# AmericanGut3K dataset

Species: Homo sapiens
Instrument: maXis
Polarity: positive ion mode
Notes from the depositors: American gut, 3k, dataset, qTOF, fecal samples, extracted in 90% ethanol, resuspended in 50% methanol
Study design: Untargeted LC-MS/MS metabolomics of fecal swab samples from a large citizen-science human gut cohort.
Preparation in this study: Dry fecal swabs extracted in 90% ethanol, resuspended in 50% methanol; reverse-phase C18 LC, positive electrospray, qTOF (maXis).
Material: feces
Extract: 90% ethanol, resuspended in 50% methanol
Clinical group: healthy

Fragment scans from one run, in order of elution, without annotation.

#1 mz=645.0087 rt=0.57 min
{645.0123, 100}; {641.6120, 47}; {641.5123, 41}; {617.7357, 43}; {598.0582, 39}; {547.6824, 31}; {523.7263, 29}; {503.8642, 34}; {493.7028, 27}; {489.4717, 27}; {486.7561, 40}; {455.9852, 53}; {385.7164, 33}; {230.0054, 28}

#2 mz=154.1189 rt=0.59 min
{138.0168, 100}; {132.9697, 85}; {131.0227, 73}; {119.9576, 73}; {90.9485, 91}; {84.9604, 58}

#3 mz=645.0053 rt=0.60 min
{603.7684, 38}; {600.7466, 38}; {573.8502, 52}; {493.4124, 83}; {410.7768, 50}; {400.9629, 69}; {383.1827, 90}; {369.3545, 100}; {336.9473, 71}; {309.9266, 67}; {243.8966, 52}; {213.8011, 50}; {163.9455, 50}

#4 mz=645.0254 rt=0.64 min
{645.0273, 100}; {641.5137, 76}; {624.9030, 50}; {624.7355, 35}; {612.6061, 53}; {601.0107, 33}; {565.9979, 32}; {552.8424, 36}; {451.0327, 32}; {431.4319, 44}; {429.1179, 32}; {420.8336, 35}; {369.3383, 38}; {282.8759, 38}

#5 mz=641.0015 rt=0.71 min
{640.9978, 100}; {621.9462, 29}; {602.0344, 44}; {595.0337, 26}; {460.1001, 37}; {442.7455, 31}; {413.9683, 37}; {400.9164, 26}; {385.1336, 26}; {351.9666, 31}; {330.1132, 38}; {270.9825, 30}; {254.9234, 27}; {253.0548, 39}

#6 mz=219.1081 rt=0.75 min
{219.1111, 51}; {217.1044, 100}; {209.0154, 36}; {196.9416, 23}; {173.0112, 24}; {161.0073, 50}; {153.9386, 31}; {146.0367, 41}; {134.0098, 31}

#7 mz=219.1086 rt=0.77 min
{219.1087, 38}; {217.1026, 100}; {217.0663, 18}; {198.0380, 22}; {196.9398, 19}; {195.0084, 27}; {191.0577, 22}; {181.0033, 27}; {177.0130, 57}; {154.9371, 37}; {113.9621, 17}; {84.9591, 27}

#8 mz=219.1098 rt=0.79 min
{219.1089, 51}; {217.1038, 100}; {215.9004, 18}; {201.8770, 15}; {200.1053, 13}; {196.9551, 11}; {194.9426, 15}; {173.1249, 14}; {162.0096, 19}; {159.0885, 13}; {133.0175, 15}

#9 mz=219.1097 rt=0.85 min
{217.0989, 100}; {195.0285, 44}; {194.9412, 41}; {189.0222, 69}; {177.0137, 29}; {176.9798, 31}; {154.9305, 35}

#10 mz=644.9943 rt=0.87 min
{637.9961, 73}; {624.0104, 80}; {615.9122, 80}; {580.7950, 70}; {549.0098, 70}; {542.0215, 67}; {531.9968, 63}; {386.0509, 67}; {369.7677, 97}; {279.0656, 93}; {272.9564, 67}; {229.9227, 63}; {212.9066, 100}; {206.9754, 90}

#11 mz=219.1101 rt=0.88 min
{219.1134, 62}; {217.1055, 100}; {214.9157, 21}; {196.9483, 12}; {195.0084, 15}; {194.9420, 33}; {177.0215, 16}; {161.0906, 16}; {154.9912, 14}; {152.9679, 27}; {125.9790, 24}; {113.9666, 15}; {87.0425, 23}; {84.9604, 18}

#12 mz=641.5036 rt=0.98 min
{622.0336, 52}; {603.0242, 63}; {602.0234, 100}; {541.0146, 57}; {528.1892, 45}; {506.0889, 40}; {466.7646, 40}; {455.9779, 43}; {438.8921, 42}; {353.9543, 39}; {264.1671, 46}; {254.9256, 40}; {211.9664, 49}; {164.9850, 45}

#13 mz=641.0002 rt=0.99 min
{622.0424, 52}; {603.0356, 97}; {602.0290, 70}; {567.0517, 75}; {516.8157, 83}; {506.5200, 90}; {468.9436, 55}; {455.9931, 67}; {430.0615, 65}; {406.8699, 70}; {394.3843, 100}; {327.0446, 80}; {279.0200, 87}; {250.9280, 57}

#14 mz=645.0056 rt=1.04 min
{645.0109, 100}; {641.5267, 22}; {611.4908, 25}; {582.0169, 34}; {571.8043, 19}; {536.7917, 20}; {532.6050, 21}; {504.8448, 18}; {426.7106, 22}; {411.8419, 23}; {399.9667, 20}; {365.0094, 29}; {339.7564, 29}; {140.0700, 20}

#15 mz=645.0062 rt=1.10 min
{641.5061, 100}; {625.0852, 41}; {623.0409, 38}; {612.3168, 42}; {602.0331, 55}; {594.4000, 34}; {567.1002, 55}; {553.9620, 34}; {487.1432, 42}; {352.7358, 34}; {319.9484, 30}; {315.9565, 30}; {251.0105, 33}; {191.9573, 41}

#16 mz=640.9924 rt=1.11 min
{602.0289, 100}; {581.4736, 52}; {569.0994, 45}; {547.3799, 59}; {515.3953, 45}; {479.0862, 48}; {446.8556, 45}; {428.9864, 63}; {424.7903, 45}; {394.9991, 46}; {347.0085, 64}; {228.9196, 55}; {202.9744, 46}; {191.9953, 54}

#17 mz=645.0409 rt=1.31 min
{623.4586, 72}; {605.7764, 61}; {585.2473, 64}; {583.2642, 67}; {574.9980, 100}; {550.7343, 69}; {520.9636, 58}; {497.0411, 92}; {487.5007, 75}; {405.0781, 69}; {394.7936, 61}; {306.9357, 67}; {306.9085, 61}; {187.0808, 75}

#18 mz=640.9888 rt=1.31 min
{640.9977, 100}; {638.0732, 41}; {622.0400, 73}; {604.1702, 41}; {602.0202, 68}; {582.0251, 41}; {571.7200, 57}; {538.6074, 54}; {460.7504, 45}; {376.8305, 46}; {339.0058, 52}; {239.9873, 41}; {163.9425, 54}; {142.9054, 59}

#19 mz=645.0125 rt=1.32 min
{645.0091, 100}; {605.3254, 25}; {601.9565, 32}; {595.9699, 57}; {544.2628, 34}; {535.1786, 39}; {526.7789, 37}; {496.7563, 24}; {481.3174, 32}; {444.9624, 25}; {394.9528, 22}; {380.4393, 38}; {361.0102, 36}; {223.9386, 30}

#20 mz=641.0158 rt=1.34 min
{620.9992, 37}; {607.7316, 33}; {602.0286, 100}; {578.5866, 38}; {571.7811, 30}; {561.4197, 26}; {558.8815, 29}; {545.0174, 41}; {540.3901, 27}; {521.8691, 27}; {500.3690, 27}; {455.9896, 33}; {443.7722, 24}; {260.9454, 29}

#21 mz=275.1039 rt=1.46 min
{259.1222, 100}; {252.9679, 24}; {234.9506, 34}; {231.0769, 58}; {216.9704, 30}; {199.0617, 39}; {197.0767, 36}; {139.1089, 37}; {133.0117, 46}; {131.0827, 33}

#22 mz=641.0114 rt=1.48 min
{641.0037, 61}; {635.9720, 17}; {609.3983, 27}; {602.0187, 100}; {581.9948, 29}; {500.8209, 21}; {492.1421, 17}; {485.1911, 17}; {400.7514, 22}; {338.7128, 17}; {327.1690, 23}; {304.9338, 26}; {296.9391, 22}; {270.0891, 23}

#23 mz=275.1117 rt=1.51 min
{275.1093, 100}; {259.1127, 5}; {259.0007, 5}; {251.9287, 5}; {250.9328, 5}; {239.7836, 4}; {231.0771, 6}; {214.9885, 4}; {201.0696, 7}; {176.9801, 3}; {155.0737, 4}; {146.0416, 6}; {113.0279, 4}

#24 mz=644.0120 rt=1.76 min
{644.0126, 100}; {641.0007, 22}; {640.9341, 5}; {606.4943, 5}; {602.0275, 9}; {601.9789, 5}; {587.6364, 5}; {581.9548, 5}; {572.1005, 5}; {378.9579, 7}; {373.9691, 5}; {350.9405, 5}; {143.0508, 4}; {82.9483, 5}

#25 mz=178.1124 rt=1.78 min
{155.9719, 34}; {154.9388, 29}; {150.0215, 45}; {119.0474, 100}; {119.0066, 47}; {98.9671, 36}; {91.0546, 34}; {88.0755, 60}

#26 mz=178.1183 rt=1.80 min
{178.1205, 100}; {172.9465, 6}; {171.9444, 8}; {131.0025, 6}; {119.0484, 38}; {115.0098, 8}; {102.9651, 10}; {91.0554, 7}

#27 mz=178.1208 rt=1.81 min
{178.1219, 100}; {167.0202, 4}; {163.0256, 3}; {162.0483, 4}; {149.0176, 5}; {137.0020, 3}; {135.9464, 3}; {120.0530, 3}; {119.0512, 10}; {118.9188, 3}; {91.9528, 4}

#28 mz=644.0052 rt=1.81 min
{644.0111, 100}; {641.0005, 11}; {640.9726, 7}; {640.7551, 9}; {603.0289, 9}; {573.6860, 7}; {552.6667, 10}; {487.3011, 9}; {441.8040, 8}; {435.9272, 8}; {371.9760, 7}; {330.9580, 9}; {245.9357, 7}; {123.9992, 7}

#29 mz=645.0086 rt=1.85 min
{645.0092, 100}; {605.0237, 40}; {603.0211, 55}; {589.1757, 33}; {567.2845, 58}; {535.5636, 48}; {525.3603, 45}; {442.4619, 30}; {423.3634, 40}; {404.8639, 33}; {370.8835, 48}; {287.1546, 30}; {259.0540, 52}; {232.9788, 34}

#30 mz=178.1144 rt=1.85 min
{155.9765, 11}; {150.0165, 14}; {131.0021, 10}; {119.0476, 100}

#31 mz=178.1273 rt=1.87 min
{178.1236, 100}; {166.0135, 7}; {161.0598, 7}; {145.9810, 5}; {130.9960, 5}; {130.9667, 4}; {128.9362, 6}; {119.0428, 12}; {110.9748, 7}

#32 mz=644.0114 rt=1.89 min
{644.0086, 100}; {641.5088, 10}; {641.0105, 25}; {613.1869, 4}; {602.0208, 15}; {592.8507, 5}; {590.3274, 4}; {582.0181, 5}; {558.8956, 5}; {515.5540, 5}; {486.9991, 4}; {424.5067, 5}; {391.0603, 5}; {366.0403, 4}

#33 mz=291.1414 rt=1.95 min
{291.1427, 100}; {280.9154, 9}; {260.1190, 14}; {260.0814, 9}; {259.1173, 68}; {246.9651, 7}; {232.9437, 7}; {226.9371, 7}; {216.0704, 9}; {205.0226, 9}; {193.0553, 7}; {172.9826, 8}; {152.1083, 8}; {138.0860, 9}

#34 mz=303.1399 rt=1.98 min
{303.1378, 100}; {283.0344, 7}; {279.9840, 7}; {279.0149, 9}; {273.0958, 7}; {257.0438, 6}; {239.9839, 10}; {237.0030, 6}; {236.9429, 11}; {162.9957, 8}; {154.9361, 7}; {124.0829, 5}; {119.0847, 10}; {84.9581, 8}

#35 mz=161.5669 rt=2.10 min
{148.0574, 100}; {139.0485, 21}; {138.0457, 26}; {134.9766, 19}; {134.0644, 37}; {126.0400, 33}; {117.0652, 26}; {100.9867, 28}; {98.9732, 20}; {87.0420, 21}

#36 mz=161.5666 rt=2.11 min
{149.0558, 15}; {139.9849, 16}; {139.0521, 100}; {137.0620, 13}; {128.0412, 16}; {126.0435, 53}; {119.0032, 19}; {113.9632, 12}; {113.0359, 25}; {104.9855, 10}

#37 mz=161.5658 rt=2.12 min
{148.0578, 60}; {146.0171, 9}; {145.0157, 20}; {141.0484, 16}; {139.0529, 100}; {135.0503, 35}; {128.0793, 7}; {127.0410, 12}; {126.0440, 59}; {125.0366, 15}; {119.0014, 11}; {114.9722, 9}; {113.0360, 11}; {100.9878, 9}

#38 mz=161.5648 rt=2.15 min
{145.9938, 16}; {145.0177, 23}; {140.1601, 35}; {139.0510, 100}; {126.0443, 73}; {119.0044, 21}

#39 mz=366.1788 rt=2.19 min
{366.1811, 34}; {354.9214, 6}; {348.1720, 25}; {347.1674, 100}; {337.0016, 6}; {314.9623, 8}; {292.2679, 7}; {276.9877, 7}; {275.1473, 8}; {271.1133, 5}; {244.9070, 7}; {225.8931, 6}; {201.0384, 6}; {147.0825, 6}

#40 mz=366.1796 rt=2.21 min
{366.1782, 31}; {348.1710, 46}; {347.1673, 100}; {329.1348, 6}; {296.8707, 5}; {278.0347, 8}; {276.9007, 9}; {261.0709, 5}; {246.9023, 6}; {220.9612, 5}; {195.0152, 8}; {129.0725, 6}; {96.0432, 9}; {86.0977, 8}

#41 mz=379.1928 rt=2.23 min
{379.1942, 100}; {377.1426, 33}; {371.7069, 9}; {361.1466, 49}; {355.9455, 12}; {352.2696, 8}; {323.0359, 10}; {243.9451, 8}; {176.0232, 8}; {169.0362, 8}; {149.0098, 8}; {133.9698, 8}; {97.1013, 8}; {95.0470, 8}

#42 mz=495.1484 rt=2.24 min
{495.1429, 100}; {493.1463, 12}; {441.7558, 6}; {429.1440, 7}; {413.1595, 7}; {401.1125, 8}; {375.2070, 11}; {350.0024, 7}; {346.9241, 6}; {326.8586, 6}; {213.1332, 6}; {193.1090, 7}; {156.0755, 7}; {143.0515, 7}

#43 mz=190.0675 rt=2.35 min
{190.0666, 100}; {188.0781, 4}; {161.0662, 34}; {148.0558, 6}; {147.9796, 3}; {145.0156, 5}; {141.9995, 5}; {139.9778, 4}; {139.0504, 4}; {117.0256, 7}; {100.9888, 5}

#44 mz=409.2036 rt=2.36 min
{409.2037, 100}; {407.1776, 5}; {401.7161, 3}; {393.1920, 7}; {392.1951, 15}; {391.1914, 29}; {391.1443, 4}; {373.1345, 3}; {365.1489, 5}; {290.9005, 3}; {207.8879, 4}; {206.2002, 5}; {192.1030, 3}; {184.0638, 3}

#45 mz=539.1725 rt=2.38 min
{539.1746, 100}; {537.1503, 16}; {509.7446, 7}; {437.2288, 16}; {420.2259, 6}; {419.2212, 17}; {374.7997, 6}; {315.0707, 6}; {257.0783, 7}; {219.0352, 10}; {195.0623, 11}; {161.0360, 5}; {146.9706, 6}; {132.0707, 7}

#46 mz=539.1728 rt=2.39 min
{539.1736, 100}; {537.1960, 10}; {521.1172, 6}; {466.0106, 4}; {451.1242, 5}; {450.8317, 5}; {439.2330, 6}; {419.2249, 13}; {365.9475, 5}; {329.0535, 4}; {291.0547, 5}; {181.0839, 4}; {100.0806, 6}; {95.0850, 4}

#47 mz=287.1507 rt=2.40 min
{287.1464, 100}; {274.0871, 17}; {266.9194, 20}; {266.0664, 16}; {257.9064, 23}; {229.1029, 20}; {215.0514, 38}; {210.9936, 15}; {209.8499, 19}; {182.9743, 25}; {176.9770, 18}; {175.0998, 22}; {154.9363, 21}; {134.0875, 28}

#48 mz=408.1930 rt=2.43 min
{408.1928, 100}; {406.2270, 4}; {405.9409, 4}; {393.0161, 4}; {384.9803, 4}; {364.1616, 7}; {363.1673, 8}; {331.1817, 3}; {305.1610, 8}; {275.1076, 6}; {271.0258, 4}; {264.9801, 4}; {185.1971, 4}; {90.8980, 4}

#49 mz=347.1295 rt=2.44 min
{347.1304, 100}; {345.0058, 5}; {329.1575, 6}; {323.0453, 13}; {301.0471, 6}; {293.9532, 10}; {275.1093, 14}; {215.0984, 6}; {203.0535, 11}; {152.0706, 8}; {76.0748, 9}

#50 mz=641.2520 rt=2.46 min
{373.2329, 1}; {372.2256, 15}; {371.2274, 100}; {283.1756, 3}; {273.0263, 2}; {271.0311, 9}; {221.1348, 2}; {178.1157, 2}; {177.1122, 11}; {156.0104, 10}; {134.0876, 2}; {133.0852, 22}; {116.0277, 2}; {89.0589, 16}

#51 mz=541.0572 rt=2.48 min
{460.2889, 2}; {274.0272, 2}; {273.0325, 4}; {272.0328, 11}; {271.0315, 100}; {269.1288, 3}; {210.0191, 2}; {204.0827, 2}; {158.0036, 2}; {157.0145, 2}; {156.0105, 49}; {116.0285, 3}; {108.0416, 2}; {92.0473, 2}

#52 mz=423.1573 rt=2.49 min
{423.1583, 90}; {421.1673, 100}; {364.1631, 6}; {363.1608, 25}; {343.1398, 4}; {335.1557, 5}; {292.1141, 4}; {277.0956, 13}; {275.0600, 3}; {251.0710, 4}; {233.0705, 5}; {203.0647, 5}; {200.0155, 4}; {163.0269, 6}

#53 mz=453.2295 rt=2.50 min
{453.2274, 100}; {451.2151, 13}; {436.2195, 6}; {435.2148, 29}; {409.3650, 5}; {409.1828, 5}; {402.9603, 6}; {391.1997, 4}; {348.1517, 8}; {321.1241, 4}; {295.0133, 5}; {291.0867, 5}; {267.9389, 5}; {247.1224, 5}

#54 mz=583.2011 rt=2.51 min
{583.1985, 100}; {558.4925, 11}; {509.2852, 9}; {490.1253, 9}; {482.2622, 11}; {481.2615, 14}; {469.0316, 8}; {463.2433, 22}; {445.1593, 9}; {439.2660, 9}; {397.6633, 11}; {330.9572, 8}; {208.1027, 9}; {133.0844, 12}

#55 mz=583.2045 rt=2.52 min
{583.2061, 100}; {581.1802, 14}; {567.2676, 7}; {564.2745, 9}; {563.2391, 8}; {525.0228, 6}; {463.2499, 17}; {341.1191, 7}; {320.6616, 9}; {309.1272, 8}; {292.9615, 6}; {283.0630, 7}; {240.0888, 7}; {135.0847, 7}

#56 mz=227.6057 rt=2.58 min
{207.0849, 7}; {207.0547, 42}; {205.0902, 100}; {189.0438, 24}; {183.0762, 72}; {181.0379, 17}; {163.0278, 36}; {161.0642, 93}; {152.0598, 11}; {145.0170, 9}; {143.0029, 10}; {139.0529, 15}; {126.0447, 7}; {100.9909, 6}

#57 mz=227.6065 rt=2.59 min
{207.0535, 60}; {205.0896, 100}; {199.2113, 14}; {189.0442, 49}; {187.0256, 9}; {186.9557, 15}; {183.0807, 62}; {181.0373, 15}; {178.0181, 10}; {163.0301, 34}; {161.0646, 54}; {145.0154, 25}; {139.0500, 22}; {126.0422, 25}

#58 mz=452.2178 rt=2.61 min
{452.2174, 100}; {395.2184, 3}; {394.2155, 8}; {393.2101, 62}

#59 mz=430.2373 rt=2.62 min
{430.2435, 12}; {416.2530, 12}; {415.2541, 100}; {383.2227, 11}; {279.1433, 6}; {265.1674, 8}; {251.1476, 7}; {235.1178, 7}; {221.1371, 6}; {177.1106, 20}; {147.0633, 17}; {133.0855, 78}; {103.0369, 42}; {89.0592, 47}

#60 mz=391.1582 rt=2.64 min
{391.1584, 100}; {389.1781, 5}; {367.0724, 4}; {363.9120, 4}; {358.9521, 7}; {357.0372, 3}; {333.1521, 4}; {332.0938, 6}; {319.1366, 18}; {249.9193, 5}; {241.0928, 5}; {208.1153, 6}; {192.0980, 6}; {81.0646, 6}

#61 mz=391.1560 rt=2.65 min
{391.1561, 100}; {389.1826, 8}; {389.0642, 6}; {373.0548, 6}; {369.9996, 8}; {333.0528, 6}; {329.0103, 9}; {319.9946, 6}; {319.1361, 8}; {288.7068, 7}; {244.9247, 7}; {204.9501, 6}; {151.0133, 8}; {131.0830, 7}

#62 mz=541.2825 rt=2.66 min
{541.2819, 100}; {539.2745, 21}; {526.2811, 7}; {523.2734, 27}; {497.2310, 16}; {481.0262, 4}; {465.4384, 4}; {445.0863, 4}; {433.9432, 4}; {403.0653, 5}; {271.0502, 4}; {233.0694, 13}; {207.0579, 7}; {187.9928, 6}

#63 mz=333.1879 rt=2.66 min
{333.1870, 100}; {331.1389, 4}; {331.0972, 30}; {293.1426, 6}; {260.0841, 6}; {259.0804, 8}; {244.0343, 5}; {239.2346, 5}; {219.0437, 6}; {196.0339, 7}; {194.1166, 5}; {121.0636, 5}; {119.0896, 9}; {85.0267, 5}

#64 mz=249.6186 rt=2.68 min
{233.0676, 29}; {227.1032, 100}; {225.0639, 5}; {215.0590, 6}; {207.0871, 7}; {207.0551, 33}; {205.0888, 38}; {196.0827, 9}; {189.0442, 29}; {183.0785, 24}; {181.0349, 5}; {163.0260, 28}; {161.0658, 25}; {139.0508, 15}

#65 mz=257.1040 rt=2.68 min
{257.1020, 100}; {249.0456, 23}; {235.0874, 17}; {234.0929, 11}; {205.0134, 27}; {204.0719, 20}; {182.0595, 24}; {181.0572, 14}; {179.0005, 26}; {160.0435, 20}; {147.0374, 15}; {138.0347, 18}; {132.9560, 12}; {89.0572, 14}

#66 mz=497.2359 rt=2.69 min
{497.2362, 37}; {495.2406, 100}; {438.2353, 1}; {437.2401, 5}

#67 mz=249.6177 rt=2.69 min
{233.0701, 32}; {228.1092, 12}; {227.1040, 100}; {225.0659, 15}; {218.0959, 14}; {207.0535, 44}; {206.0912, 11}; {205.0918, 30}; {183.0769, 31}; {174.0754, 11}; {163.0281, 36}; {161.0633, 41}; {145.0179, 26}; {139.0508, 38}

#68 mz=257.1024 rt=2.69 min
{257.1025, 100}; {249.0399, 12}; {235.0943, 15}; {234.0927, 24}; {226.0895, 12}; {205.0902, 15}; {205.0153, 15}; {204.0676, 30}; {171.1868, 11}; {160.9945, 11}; {160.0468, 25}; {148.9903, 12}; {146.0262, 12}; {116.9618, 11}

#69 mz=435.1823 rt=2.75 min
{435.1824, 100}; {432.6710, 6}; {417.2139, 5}; {406.7077, 7}; {394.8824, 5}; {384.9607, 5}; {377.0539, 8}; {350.1802, 5}; {344.8750, 7}; {311.1163, 5}; {227.0698, 5}; {213.0232, 5}; {210.0530, 5}; {133.0846, 12}

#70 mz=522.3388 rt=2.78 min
{522.3382, 4}; {520.3327, 93}; {505.3109, 4}; {504.3083, 19}; {503.3064, 100}; {459.2796, 3}; {309.1874, 4}; {265.1645, 4}; {221.1387, 6}; {177.1120, 21}; {134.0886, 3}; {133.0854, 50}; {89.0592, 47}; {87.0434, 3}

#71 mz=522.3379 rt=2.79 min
{522.3383, 5}; {520.3318, 92}; {505.3098, 6}; {504.3083, 28}; {503.3063, 100}; {221.1382, 10}; {178.1130, 3}; {177.1119, 25}; {134.0881, 3}; {133.0854, 50}; {131.0695, 4}; {90.0621, 3}; {89.0594, 52}; {87.0437, 5}

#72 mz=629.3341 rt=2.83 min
{629.3364, 100}; {627.3190, 17}; {627.2479, 5}; {626.3887, 7}; {619.6097, 5}; {612.3275, 6}; {611.3273, 30}; {598.7894, 5}; {487.0994, 4}; {447.1610, 4}; {427.2939, 6}; {288.9653, 5}; {254.0280, 4}; {183.0872, 4}

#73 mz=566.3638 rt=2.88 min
{566.3660, 5}; {564.3591, 100}; {549.3405, 4}; {548.3357, 18}; {547.3312, 63}; {309.1900, 2}; {265.1651, 3}; {221.1366, 6}; {177.1117, 14}; {134.0900, 3}; {133.0855, 39}; {90.0628, 2}; {89.0596, 35}; {87.0433, 4}

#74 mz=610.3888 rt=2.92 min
{610.3887, 5}; {608.3848, 100}; {593.3672, 3}; {592.3640, 10}; {591.3588, 46}; {309.1923, 1}; {265.1660, 2}; {221.1347, 3}; {177.1123, 13}; {134.0881, 2}; {133.0856, 34}; {90.0649, 1}; {89.0592, 29}; {87.0444, 3}

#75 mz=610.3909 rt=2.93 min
{610.3925, 7}; {608.3857, 100}; {593.3674, 3}; {592.3622, 12}; {591.3588, 45}; {265.1646, 2}; {221.1367, 4}; {177.1109, 11}; {134.0892, 2}; {133.0856, 29}; {131.0702, 2}; {90.0629, 2}; {89.0591, 31}; {87.0433, 3}

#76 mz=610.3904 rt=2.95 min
{610.3917, 6}; {608.3851, 100}; {593.3654, 4}; {592.3638, 12}; {591.3600, 46}; {309.1889, 2}; {265.1628, 2}; {221.1375, 3}; {177.1111, 13}; {134.0894, 2}; {133.0854, 34}; {90.0632, 3}; {89.0593, 27}; {87.0440, 3}

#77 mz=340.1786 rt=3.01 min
{340.1783, 100}; {338.1754, 5}; {337.6698, 1}; {329.6908, 1}; {329.1890, 1}; {325.8900, 1}; {312.7030, 1}; {253.0831, 1}; {209.0567, 1}; {179.1213, 1}; {166.0884, 1}; {142.0434, 1}; {133.0846, 3}; {89.0588, 2}

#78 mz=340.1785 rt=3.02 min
{340.1784, 100}; {338.1735, 2}; {337.6662, 2}; {318.9087, 1}; {316.1603, 1}; {251.0826, 1}; {248.1073, 1}; {246.8630, 1}; {237.0719, 1}; {210.1171, 2}; {175.0917, 1}; {168.9949, 1}; {144.0690, 1}; {89.0598, 2}

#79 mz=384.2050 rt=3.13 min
{384.2052, 100}; {382.2018, 2}; {381.6988, 5}; {374.2194, 1}; {373.7160, 1}; {232.1262, 1}; {210.1177, 1}; {188.1024, 4}; {177.1115, 3}; {166.0899, 4}; {144.0758, 5}; {134.0878, 2}; {133.0854, 5}; {89.0580, 6}

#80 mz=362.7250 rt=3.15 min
{265.1620, 7}; {221.1377, 14}; {199.1241, 12}; {177.1108, 55}; {164.1051, 8}; {155.0990, 28}; {146.0928, 17}; {134.0895, 5}; {133.0853, 100}; {124.0806, 18}; {111.0732, 9}; {102.0682, 32}; {89.0587, 96}; {80.0549, 16}

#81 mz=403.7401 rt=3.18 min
{395.7315, 16}; {395.2283, 53}; {384.2381, 25}; {254.1398, 18}; {251.0814, 13}; {221.1377, 19}; {210.1152, 36}; {188.1041, 28}; {177.1119, 38}; {166.0891, 45}; {155.1021, 15}; {144.0771, 57}; {133.0854, 100}; {89.0595, 71}

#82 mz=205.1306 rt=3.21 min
{205.1282, 100}; {194.0424, 15}; {186.1345, 7}; {186.0726, 8}; {185.0341, 6}; {178.1183, 13}; {160.0888, 6}; {135.0802, 7}; {107.0853, 4}; {93.0647, 6}

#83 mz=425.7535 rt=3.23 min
{417.7452, 36}; {417.2384, 88}; {414.7565, 13}; {276.1569, 14}; {254.1459, 18}; {232.1284, 18}; {221.1363, 25}; {210.1176, 36}; {188.1048, 48}; {177.1132, 48}; {166.0897, 29}; {144.0767, 43}; {133.0857, 97}; {89.0591, 100}

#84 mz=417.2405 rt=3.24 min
{254.1442, 10}; {232.1309, 7}; {221.1406, 18}; {210.1146, 12}; {199.1244, 17}; {188.1006, 19}; {177.1116, 32}; {166.0900, 41}; {155.0991, 7}; {144.0767, 42}; {133.0853, 78}; {124.0815, 8}; {102.0684, 7}; {89.0592, 100}

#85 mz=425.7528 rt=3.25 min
{417.7387, 24}; {417.2373, 44}; {406.2511, 16}; {254.1406, 33}; {243.1518, 13}; {232.1312, 19}; {221.1388, 22}; {210.1170, 36}; {188.1033, 36}; {177.1132, 37}; {166.0895, 35}; {144.0753, 34}; {133.0847, 85}; {89.0595, 100}

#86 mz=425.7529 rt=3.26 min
{417.7457, 21}; {417.2424, 39}; {232.1317, 20}; {221.1389, 23}; {217.1037, 34}; {210.1188, 54}; {188.1067, 37}; {177.1147, 32}; {166.0912, 57}; {151.0700, 20}; {144.0779, 45}; {133.0857, 73}; {103.0369, 30}; {89.0594, 100}

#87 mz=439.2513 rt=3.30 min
{439.2506, 8}; {232.1289, 9}; {221.1366, 20}; {210.1161, 19}; {199.1243, 8}; {188.1019, 23}; {177.1127, 29}; {175.0945, 7}; {166.0897, 31}; {155.0974, 12}; {144.0767, 22}; {134.0872, 11}; {133.0849, 76}; {89.0589, 100}

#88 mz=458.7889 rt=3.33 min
{457.2359, 24}; {265.1648, 10}; {232.1305, 10}; {221.1379, 28}; {210.1159, 10}; {199.1247, 15}; {188.1021, 18}; {177.1120, 35}; {166.0898, 21}; {155.0978, 14}; {144.0771, 11}; {133.0852, 78}; {124.0820, 8}; {89.0592, 100}

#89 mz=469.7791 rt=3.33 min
{461.7686, 19}; {461.2656, 40}; {458.7889, 14}; {276.1550, 14}; {254.1407, 13}; {232.1298, 34}; {221.1382, 16}; {210.1176, 28}; {188.1031, 27}; {177.1120, 35}; {166.0894, 26}; {144.0774, 19}; {133.0851, 74}; {89.0592, 100}

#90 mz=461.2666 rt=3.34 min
{450.2763, 6}; {254.1390, 11}; {232.1289, 14}; {221.1378, 24}; {210.1168, 23}; {199.1240, 9}; {188.1034, 26}; {177.1122, 45}; {166.0897, 23}; {144.0764, 23}; {133.0857, 71}; {131.0697, 6}; {102.0679, 8}; {89.0595, 100}

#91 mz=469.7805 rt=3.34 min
{461.7683, 31}; {461.2677, 44}; {450.2778, 14}; {261.1344, 12}; {254.1415, 29}; {233.0801, 13}; {232.1288, 43}; {210.1158, 44}; {188.1025, 29}; {177.1113, 35}; {166.0893, 26}; {144.0778, 27}; {133.0851, 100}; {89.0596, 77}
